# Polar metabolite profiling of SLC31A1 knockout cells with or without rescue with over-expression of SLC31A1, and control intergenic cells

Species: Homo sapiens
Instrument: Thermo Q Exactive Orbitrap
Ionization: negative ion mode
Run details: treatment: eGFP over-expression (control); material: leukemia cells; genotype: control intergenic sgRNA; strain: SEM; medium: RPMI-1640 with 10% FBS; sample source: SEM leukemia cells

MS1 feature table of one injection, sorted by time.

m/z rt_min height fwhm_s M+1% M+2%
80.965 3.09 1.8e6 64 - -
179.056 3.09 3.9e5 16 - -
121.998 3.09 3.6e5 8 - -
350.045 3.09 3.0e5 12 - -
181.025 3.09 2.7e5 16 - -
115.076 3.09 2.6e5 11 - -
122.033 3.12 8.8e5 21 - -
173.018 3.12 6.2e5 61 - -
222.993 3.12 4.2e5 8 - -
170.991 3.12 3.8e5 8 - -
198.954 3.12 3.3e5 51 - -
346.980 3.12 3.0e5 20 9 -
522.853 3.12 2.7e5 18 - -
383.057 3.14 2.7e5 4 - -
178.984 3.14 1.5e6 22 - -
190.054 3.14 1.4e6 30 - -
179.000 3.14 1.2e6 22 - -
148.988 3.14 7.9e5 21 - -
149.000 3.14 7.3e5 16 - -
397.947 3.14 6.3e5 17 - -
192.998 3.14 5.1e5 14 - -
415.007 3.14 4.8e5 18 - -
422.067 3.14 4.2e5 5 - -
114.936 3.14 3.4e5 10 - -
219.968 3.14 3.0e5 19 - -
415.181 3.14 2.9e5 8 - -
311.915 3.16 3.6e5 8 - -
95.025 3.17 6.2e5 14 - -
111.009 3.17 3.0e5 18 - -
82.041 3.17 3.0e5 38 - -
76.970 3.20 2.0e6 40 - -
96.009 3.20 3.3e5 26 - -
105.936 3.20 3.1e5 11 - -
130.931 3.22 5.0e5 27 - -
178.978 3.22 2.7e5 8 - -
154.014 3.25 6.6e5 88 - -
84.009 3.25 3.0e5 16 - -
123.056 3.25 2.9e5 13 - -
178.984 3.28 1.3e6 14 - -
847.589 3.28 2.9e5 10 - -
105.021 3.28 2.9e5 19 - -
162.903 3.28 2.7e5 8 - -
124.994 3.30 2.0e6 10 - -
148.988 3.30 6.7e5 10 - -
222.970 3.30 6.5e5 52 - -
458.876 3.30 4.8e5 30 - -
195.013 3.30 2.7e5 18 - -
480.891 3.33 5.2e5 25 15 -
111.056 3.33 4.5e5 11 - -
694.890 3.33 3.1e5 10 - -
392.986 3.36 1.2e6 31 - -
179.000 3.36 1.2e6 18 - -
96.977 3.36 9.9e5 11 - -
458.943 3.36 5.8e5 27 - -
381.970 3.36 4.4e5 20 - -
224.986 3.36 4.3e5 5 - -
222.993 3.36 3.3e5 8 - -
132.929 3.36 2.8e5 10 - -
152.971 3.38 3.3e6 41 - -
149.000 3.38 7.6e5 8 - -
458.936 3.38 3.4e5 22 - -
227.202 3.38 3.2e5 6 - -
257.030 3.38 2.6e5 6 - -
886.853 3.41 8.7e5 19 - -
133.994 3.41 7.9e5 27 - -
99.009 3.41 7.6e5 13 - -
148.023 3.41 6.4e5 69 - -
153.988 3.41 5.4e5 10 - -
80.012 3.41 5.1e5 8 - -
194.006 3.41 4.4e5 8 - -
288.016 3.41 3.7e5 8 - -
135.030 3.44 3.1e6 14 - -
168.999 3.44 9.4e5 13 - -
274.984 3.44 5.0e5 16 - -
299.122 3.44 3.9e5 14 - -
426.708 3.44 3.5e5 8 - -
393.989 3.44 3.4e5 5 - -
461.908 3.46 2.7e6 33 - -
179.000 3.46 1.3e6 11 - -
200.997 3.46 1.1e6 107 - -
117.019 3.46 7.1e5 11 - -
96.977 3.46 6.1e5 6 - -
426.890 3.46 5.1e5 6 - -
888.850 3.46 4.9e5 11 - -
161.009 3.46 4.6e5 8 - -
135.945 3.46 4.0e5 6 - -
584.908 3.48 5.4e5 13 - -
178.984 3.49 1.3e6 14 - -
204.981 3.49 1.1e6 16 - -
166.998 3.49 1.1e6 17 - -
168.966 3.49 9.8e5 35 - -
212.965 3.49 8.7e5 10 - -
89.024 3.49 6.4e5 13 - -
83.025 3.49 5.7e5 54 - -
222.977 3.49 5.2e5 5 - -
426.881 3.49 4.7e5 6 - -
427.001 3.49 4.4e5 10 - -
167.958 3.49 4.4e5 11 - -
310.997 3.49 3.3e5 5 - -
242.981 3.49 3.1e5 3 - -
554.932 3.49 2.8e5 13 - -
375.939 3.49 2.7e5 3 - -
260.923 3.52 1.5e6 40 - -
856.879 3.52 9.5e5 27 - -
526.862 3.52 6.2e5 14 - -
187.964 3.52 5.6e5 10 - -
322.980 3.52 5.2e5 5 - -
553.939 3.52 4.1e5 10 - -
342.949 3.52 2.6e5 8 - -
426.961 3.54 2.7e6 14 - -
183.066 3.54 1.3e6 19 - -
462.900 3.54 1.1e6 35 23 25
174.997 3.54 7.0e5 67 - -
427.175 3.54 5.7e5 8 - -
151.963 3.57 2.5e6 45 - -
552.936 3.57 2.1e6 11 - -
426.898 3.57 1.6e6 11 - -
319.969 3.57 1.5e6 16 - -
139.963 3.57 1.3e6 22 - -
414.919 3.57 1.2e6 42 - -
96.977 3.57 6.3e5 8 - -
426.865 3.57 3.4e5 11 - -
431.931 3.59 6.6e5 17 - -
128.964 3.60 2.3e6 41 - -
127.976 3.60 1.0e6 19 - -
293.953 3.60 7.8e5 28 - -
370.930 3.60 3.2e5 5 - -
263.954 3.60 3.1e5 3 - -
449.921 3.60 2.8e5 16 - -
426.703 3.61 6.2e5 27 - -
854.881 3.62 3.6e6 21 33 -
365.975 3.62 2.9e6 26 - -
412.956 3.62 1.2e6 15 - -
153.987 3.62 1.0e6 8 - -
876.862 3.62 1.0e6 16 - -
427.167 3.62 8.4e5 11 - -
137.036 3.62 7.1e5 51 - -
341.957 3.62 6.5e5 5 - -
335.947 3.62 5.9e5 17 - -
427.909 3.62 4.8e5 13 - -
367.971 3.62 3.8e5 16 - -
428.902 3.64 3.8e5 11 - -
448.919 3.65 1.6e6 27 - -
106.736 3.65 1.3e6 25 - -
120.009 3.65 1.3e6 86 - -
187.960 3.65 1.1e6 19 - -
153.007 3.65 1.0e6 19 - -
108.975 3.65 7.6e5 10 - -
194.005 3.65 4.6e5 11 - -
83.025 3.65 4.5e5 6 - -
151.993 3.65 4.5e5 13 - -
619.958 3.65 4.1e5 10 - -
296.956 3.65 3.4e5 13 - -
139.989 3.67 2.3e6 8 - -
156.966 3.67 1.9e6 21 - -
184.952 3.67 1.4e6 13 - -
295.963 3.67 1.0e6 14 - -
125.036 3.67 9.4e5 14 - -
404.929 3.67 6.8e5 17 - -
384.954 3.67 4.2e5 8 - -
521.966 3.69 2.0e6 16 - -
136.004 3.70 3.5e6 48 - -
114.968 3.70 2.0e6 33 - -
152.982 3.70 1.3e6 14 - -
141.955 3.70 5.8e5 17 - -
185.960 3.73 2.3e6 33 - -
844.890 3.73 2.3e6 16 - -
153.988 3.73 2.0e6 10 - -
170.958 3.73 2.0e6 27 - -
109.987 3.73 1.5e6 10 - -
230.962 3.73 1.1e6 3 - -
231.954 3.73 9.1e5 16 - -
229.992 3.73 8.0e5 5 - -
261.958 3.75 2.8e6 21 - -
212.965 3.75 1.9e6 14 - -
522.959 3.75 1.8e6 12 - -
112.987 3.75 1.3e6 21 - -
216.933 3.75 1.1e6 37 - -
307.003 3.75 1.0e6 5 - -
149.994 3.75 7.6e5 16 - -
123.999 3.78 3.3e6 10 - -
127.971 3.78 2.1e6 22 - -
384.943 3.78 2.0e6 40 - -
105.022 3.78 1.4e6 8 - -
395.015 3.78 1.3e6 5 - -
113.960 3.78 1.1e6 14 - -
308.959 3.78 1.1e6 29 - -
291.949 3.78 9.2e5 10 - -
290.957 3.78 9.0e5 14 - -
417.950 3.78 8.4e5 8 - -
123.009 3.81 2.9e6 29 - -
383.951 3.81 2.3e6 25 - -
154.995 3.81 2.3e6 16 - -
307.003 3.81 1.5e6 5 - -
472.942 3.81 1.0e6 3 - -
395.037 3.81 7.9e5 5 - -
139.023 3.83 1.6e6 10 - -
259.970 3.83 1.5e6 10 - -
256.974 3.83 1.5e6 6 - -
343.966 3.83 1.2e6 6 - -
394.885 3.83 1.2e6 6 - -
232.993 3.83 1.0e6 7 - -
394.773 3.83 6.8e5 3 - -
134.007 3.86 2.0e6 22 - -
109.983 3.86 1.7e6 6 - -
394.758 3.89 2.0e6 11 - -
258.007 3.89 1.8e6 6 - -
618.954 3.89 1.6e6 27 - -
87.996 3.89 1.6e6 10 - -
395.179 3.89 1.5e6 14 - -
395.052 3.89 1.4e6 8 - -
295.963 3.89 1.3e6 6 - -
174.002 3.91 2.5e6 8 - -
167.004 3.91 2.4e6 25 - -
307.003 3.91 2.3e6 10 - -
229.954 3.91 2.1e6 23 - -
198.002 3.91 2.0e6 11 - -
302.966 3.91 1.9e6 6 - -
494.890 3.93 7.4e5 21 - -
153.988 3.94 2.9e6 17 - -
138.988 3.94 2.8e6 6 - -
152.995 3.94 1.8e6 11 - -
105.022 3.94 1.8e6 13 - -
200.013 3.94 1.7e6 6 - -
197.981 3.94 1.7e6 6 - -
257.951 3.94 1.4e6 11 - -
108.994 3.94 1.4e6 10 - -
394.915 3.96 1.2e6 6 - -
156.966 3.97 2.0e6 8 - -
214.995 3.97 1.9e6 13 - -
234.969 3.97 1.6e6 5 - -
275.012 3.97 1.3e6 10 - -
263.991 3.98 4.7e5 8 - -
138.968 3.99 2.5e6 35 - -
87.995 3.99 2.3e6 14 - -
306.970 3.99 2.1e6 17 - -
395.940 3.99 1.5e6 21 - -
162.002 4.02 3.6e6 16 - -
257.959 4.05 3.5e6 6 - -
123.986 4.05 3.3e6 79 - -
257.869 4.05 3.1e6 16 - -
258.028 4.05 2.2e6 8 - -
395.037 4.05 1.5e6 5 - -
168.984 4.07 3.5e6 35 - -
243.990 4.07 1.4e6 10 - -
395.053 4.10 1.8e6 8 - -
226.009 4.10 1.7e6 11 - -
307.009 4.10 1.4e6 11 - -
241.974 4.10 1.2e6 7 - -
197.480 4.12 3.2e6 11 - -
823.912 4.12 2.7e6 8 - -
230.994 4.12 1.5e6 3 - -
309.992 4.12 1.2e6 6 - -
257.883 4.15 1.2e6 6 - -
243.985 4.18 3.3e6 8 - -
302.015 4.20 1.4e6 8 - -
275.012 4.20 1.0e6 6 - -
153.987 4.23 2.5e6 8 - -
228.008 4.23 2.2e6 27 - -
340.953 4.23 1.5e6 5 - -
305.978 4.26 2.3e6 14 - -
261.989 4.26 2.0e6 5 - -
306.970 4.28 3.5e6 11 - -
258.028 4.28 2.9e6 10 - -
226.009 4.31 2.6e6 6 - -
340.953 4.31 1.7e6 6 - -
78.905 4.31 1.6e6 27 - -
263.991 4.33 7.5e5 11 - -
200.013 4.34 2.7e6 35 - -
257.937 4.34 2.0e6 10 - -
261.958 4.34 1.7e6 6 - -
394.877 4.36 1.5e6 6 - -
212.984 4.36 3.2e6 14 - -
335.016 4.36 1.8e6 10 - -
243.990 4.36 1.4e6 10 - -
395.170 4.39 3.3e6 17 - -
169.988 4.42 2.7e6 6 - -
230.994 4.42 2.7e6 6 - -
241.974 4.42 2.4e6 6 - -
310.977 4.44 2.0e6 21 - -
395.022 4.47 2.8e6 8 - -
262.977 4.47 1.9e6 6 - -
168.984 4.50 3.4e6 14 - -
348.012 4.50 2.5e6 35 - -
91.741 4.50 2.3e6 10 - -
395.994 4.51 2.5e6 35 - -
134.007 4.52 3.3e6 13 - -
88.106 4.52 2.9e6 21 - -
205.974 4.55 2.8e6 13 - -
78.905 4.55 2.2e6 14 - -
234.969 4.55 1.8e6 5 - -
395.940 4.57 2.1e6 27 - -
307.009 4.57 9.9e5 6 - -
394.876 4.57 2.3e6 11 - -
335.016 4.57 1.7e6 8 - -
261.637 4.59 1.8e6 100 - -
243.985 4.60 2.5e6 5 - -
395.045 4.60 1.9e6 5 - -
275.012 4.60 1.3e6 16 - -
257.955 4.63 2.6e6 12 - -
229.016 4.63 2.4e6 5 - -
263.991 4.63 2.2e6 5 - -
261.630 4.65 1.3e6 103 - -
261.988 4.68 2.3e6 10 - -
258.094 4.71 3.3e6 10 - -
134.007 4.73 2.8e6 8 - -
168.045 4.73 2.3e6 8 - -
156.996 4.76 2.5e6 10 - -
335.016 4.76 1.9e6 6 - -
302.014 4.79 1.3e6 6 - -
395.023 4.81 2.4e6 14 - -
241.974 4.81 2.2e6 6 - -
278.998 4.81 2.1e6 6 - -
345.001 4.81 1.9e6 5 - -
395.989 4.83 1.6e6 8 - -
228.008 4.84 2.4e6 24 - -
257.947 4.84 1.7e6 10 - -
229.016 4.87 2.8e6 10 - -
394.877 4.87 2.7e6 5 - -
263.991 4.87 1.8e6 13 - -
395.940 4.91 2.7e6 40 - -
396.002 4.91 1.3e6 8 - -
78.905 4.92 2.2e6 11 - -
257.951 4.92 2.1e6 8 - -
399.959 4.92 2.0e6 6 - -
310.987 4.92 1.8e6 5 - -
230.994 4.95 2.9e6 8 - -
262.982 4.95 2.1e6 10 - -
395.015 5.00 3.1e6 25 - -
394.900 5.00 1.9e6 6 - -
228.008 5.00 1.7e6 10 - -
257.955 5.02 2.3e6 4 - -
226.009 5.02 2.0e6 13 - -
111.994 5.05 3.1e6 13 - -
275.013 5.07 1.3e6 16 - -
257.936 5.08 2.0e6 7 - -
164.017 5.10 3.5e6 10 - -
257.959 5.10 3.5e6 13 - -
256.974 5.10 2.5e6 13 - -
134.007 5.10 2.3e6 10 - -
263.991 5.10 1.7e6 6 - -
307.000 5.12 2.9e6 78 - -
395.022 5.16 2.6e6 11 - -
394.900 5.18 3.4e6 8 - -
258.999 5.18 2.4e6 6 - -
174.002 5.18 2.2e6 8 - -
243.990 5.18 1.8e6 5 - -
261.989 5.18 1.7e6 11 - -
229.992 5.21 3.1e6 10 - -
258.028 5.21 2.5e6 11 - -
345.001 5.21 2.1e6 5 - -
394.764 5.24 2.1e6 11 - -
395.152 5.24 1.8e6 6 - -
395.994 5.26 3.0e6 62 - -
395.045 5.28 2.0e6 10 - -
306.962 5.29 3.5e6 5 - -
88.107 5.29 3.4e6 46 - -
345.001 5.29 1.5e6 5 - -
139.985 5.32 2.9e6 11 - -
395.030 5.34 2.5e6 8 - -
259.963 5.34 2.1e6 16 - -
78.905 5.34 2.0e6 13 - -
310.977 5.37 2.6e6 5 - -
306.971 5.40 3.4e6 23 - -
394.908 5.40 3.0e6 11 - -
243.990 5.40 1.7e6 10 - -
395.940 5.41 2.6e6 16 - -
395.015 5.42 3.1e6 14 - -
226.009 5.42 2.5e6 10 - -
345.001 5.42 1.7e6 5 - -
302.014 5.42 1.7e6 6 - -
416.947 5.42 1.5e6 6 - -
164.017 5.45 3.0e6 13 - -
156.001 5.45 3.0e6 27 - -
88.108 5.45 2.7e6 29 - -
200.012 5.45 1.8e6 13 - -
263.991 5.45 1.3e6 6 - -
232.993 5.48 2.9e6 8 - -
177.979 5.48 2.6e6 8 - -
258.089 5.48 2.1e6 5 - -
305.978 5.48 1.9e6 13 - -
257.936 5.48 1.9e6 10 - -
399.959 5.48 1.4e6 8 - -
307.009 5.49 2.0e6 8 - -
256.974 5.50 2.7e6 19 - -
111.994 5.50 2.2e6 8 - -
261.989 5.50 2.2e6 11 - -
395.157 5.52 1.1e6 15 - -
259.970 5.53 3.6e6 9 - -
813.922 5.53 3.5e6 13 - -
198.002 5.53 3.1e6 6 - -
257.868 5.53 2.6e6 10 - -
394.764 5.53 2.2e6 6 - -
259.963 5.53 1.8e6 10 - -
197.480 5.55 1.6e6 6 - -
230.008 5.58 3.4e6 15 - -
139.023 5.58 2.0e6 8 - -
201.001 5.58 1.9e6 6 - -
199.018 5.61 2.5e6 14 - -
196.040 5.61 2.3e6 19 - -
